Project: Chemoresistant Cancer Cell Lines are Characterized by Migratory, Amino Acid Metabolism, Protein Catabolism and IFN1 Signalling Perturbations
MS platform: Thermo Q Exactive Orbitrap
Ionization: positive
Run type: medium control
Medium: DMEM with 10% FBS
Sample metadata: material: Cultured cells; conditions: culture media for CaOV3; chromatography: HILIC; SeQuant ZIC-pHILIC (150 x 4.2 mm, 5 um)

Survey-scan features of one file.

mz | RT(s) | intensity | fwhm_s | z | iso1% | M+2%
855.8387 | 780 | 1.3e6 | 11 | - | - | -
130.1591 | 780 | 7.6e5 | 77 | - | - | -
151.8616 | 780 | 6.1e5 | 51 | - | - | -
112.0757 | 780 | 5.7e5 | 9 | - | - | -
202.0822 | 781 | 3.1e6 | 12 | - | - | -
149.0462 | 781 | 2.2e6 | 11 | - | - | -
146.9683 | 781 | 1.3e6 | 102 | - | - | -
381.1356 | 781 | 1.1e6 | 17 | - | - | -
500.7127 | 781 | 7.2e5 | 19 | - | - | -
146.9962 | 781 | 6.5e5 | 11 | - | - | -
377.1407 | 781 | 5.8e5 | 7 | - | - | -
197.1035 | 781 | 5.1e5 | 8 | - | - | -
88.0757 | 783 | 9.8e5 | 25 | - | - | -
372.7510 | 783 | 6.4e5 | 12 | - | - | -
285.8167 | 784 | 1.1e6 | 51 | - | - | -
403.1176 | 784 | 1.0e6 | 15 | - | - | -
400.2437 | 784 | 8.4e5 | 115 | - | - | -
227.1873 | 784 | 5.8e5 | 9 | - | - | -
144.9917 | 785 | 3.1e6 | 64 | - | - | -
191.1028 | 785 | 2.1e6 | 17 | - | - | -
290.2093 | 785 | 2.0e6 | 18 | - | - | -
146.9899 | 785 | 1.4e6 | 93 | - | - | -
277.0890 | 785 | 7.4e5 | 16 | - | - | -
318.1295 | 785 | 6.2e5 | 32 | - | - | -
178.1225 | 785 | 6.2e5 | 50 | - | - | -
156.1021 | 785 | 5.8e5 | 16 | - | - | -
422.7441 | 785 | 5.3e5 | 22 | - | - | -
215.0353 | 785 | 8.9e5 | 35 | - | - | -
951.2631 | 785 | 6.5e5 | 8 | - | - | -
241.1294 | 785 | 6.0e5 | 15 | - | - | -
209.1649 | 785 | 5.8e5 | 35 | - | - | -
330.1236 | 785 | 5.7e5 | 28 | - | - | -
149.0228 | 786 | 7.0e5 | 15 | - | - | -
147.0271 | 786 | 5.6e5 | 54 | - | - | -
89.1074 | 787 | 8.1e5 | 32 | - | - | -
246.8764 | 787 | 6.3e5 | 18 | - | - | -
114.0915 | 787 | 5.3e5 | 10 | - | - | -
424.7414 | 787 | 5.2e5 | 23 | - | - | -
202.0687 | 787 | 5.1e5 | 16 | - | - | -
218.0774 | 787 | 5.0e5 | 8 | - | - | -
272.2331 | 787 | 4.5e5 | 20 | - | - | -
146.9848 | 788 | 2.5e6 | 7 | - | - | -
331.7556 | 788 | 5.5e5 | 15 | - | - | -
950.5931 | 788 | 5.4e5 | 14 | - | - | -
144.9941 | 790 | 2.9e6 | 67 | - | - | -
259.0923 | 790 | 1.3e6 | 14 | - | - | -
238.9146 | 790 | 1.1e6 | 75 | - | - | -
242.8804 | 790 | 1.0e6 | 21 | - | - | -
387.2487 | 790 | 9.7e5 | 42 | - | - | -
233.0631 | 790 | 7.9e5 | 16 | - | - | -
277.2296 | 790 | 5.9e5 | 7 | - | - | -
232.1905 | 790 | 5.4e5 | 40 | - | - | -
375.2384 | 790 | 5.1e5 | 19 | - | - | -
145.0056 | 791 | 1.7e6 | 22 | - | - | -
164.9815 | 791 | 1.0e6 | 37 | - | - | -
128.9535 | 791 | 9.9e5 | 12 | - | - | -
331.1111 | 791 | 7.1e5 | 31 | - | - | -
209.9147 | 791 | 4.6e5 | 15 | - | - | -
250.1185 | 791 | 4.6e5 | 17 | - | - | -
276.1956 | 792 | 1.3e6 | 107 | - | - | -
144.9632 | 793 | 1.9e6 | 13 | - | - | -
162.9845 | 793 | 1.9e6 | 38 | - | - | -
146.9926 | 793 | 1.3e6 | 87 | - | - | -
144.9344 | 793 | 9.2e5 | 47 | - | - | -
462.3494 | 793 | 4.9e5 | 10 | - | - | -
244.8785 | 794 | 1.4e6 | 22 | - | - | -
1069.6698 | 794 | 8.4e5 | 11 | - | - | -
97.9915 | 794 | 4.7e5 | 17 | - | - | -
146.9609 | 795 | 8.4e5 | 11 | - | - | -
146.9961 | 795 | 7.8e5 | 16 | - | - | -
472.3766 | 795 | 7.7e5 | 19 | - | - | -
340.2169 | 795 | 7.7e5 | 28 | - | - | -
257.1514 | 796 | 1.1e6 | 97 | - | - | -
372.2488 | 796 | 4.5e5 | 9 | - | - | -
144.9570 | 796 | 1.0e6 | 5 | - | - | -
356.2793 | 796 | 6.3e5 | 56 | - | - | -
288.2532 | 797 | 1.2e6 | 50 | - | - | -
130.0863 | 797 | 1.1e6 | 27 | - | - | -
102.0551 | 797 | 5.3e5 | 26 | - | - | -
310.1324 | 798 | 9.9e5 | 26 | - | - | -
143.0814 | 798 | 6.8e5 | 12 | - | - | -
868.3638 | 798 | 6.3e5 | 9 | - | - | -
855.9385 | 799 | 9.7e5 | 3 | - | - | -
383.2175 | 799 | 6.8e5 | 69 | - | - | -
302.0708 | 799 | 6.6e5 | 9 | - | - | -
370.0124 | 799 | 5.8e5 | 69 | - | - | -
186.1241 | 799 | 5.7e5 | 34 | - | - | -
326.8634 | 799 | 4.9e5 | 10 | - | - | -
856.0388 | 800 | 8.8e5 | 5 | - | - | -
149.1002 | 800 | 5.7e5 | 16 | - | - | -
222.1123 | 800 | 4.9e5 | 6 | - | - | -
188.1028 | 801 | 2.1e6 | 14 | - | - | -
194.0491 | 801 | 5.0e5 | 8 | - | - | -
149.0271 | 802 | 2.9e6 | 13 | - | - | -
117.0660 | 802 | 1.2e6 | 14 | - | - | -
377.1406 | 802 | 9.9e5 | 10 | - | - | -
212.0619 | 802 | 6.9e5 | 12 | - | - | -
118.0906 | 802 | 4.7e5 | 5 | - | - | -
106.0864 | 804 | 1.6e6 | 54 | - | - | -
413.0840 | 804 | 9.6e5 | 20 | - | - | -
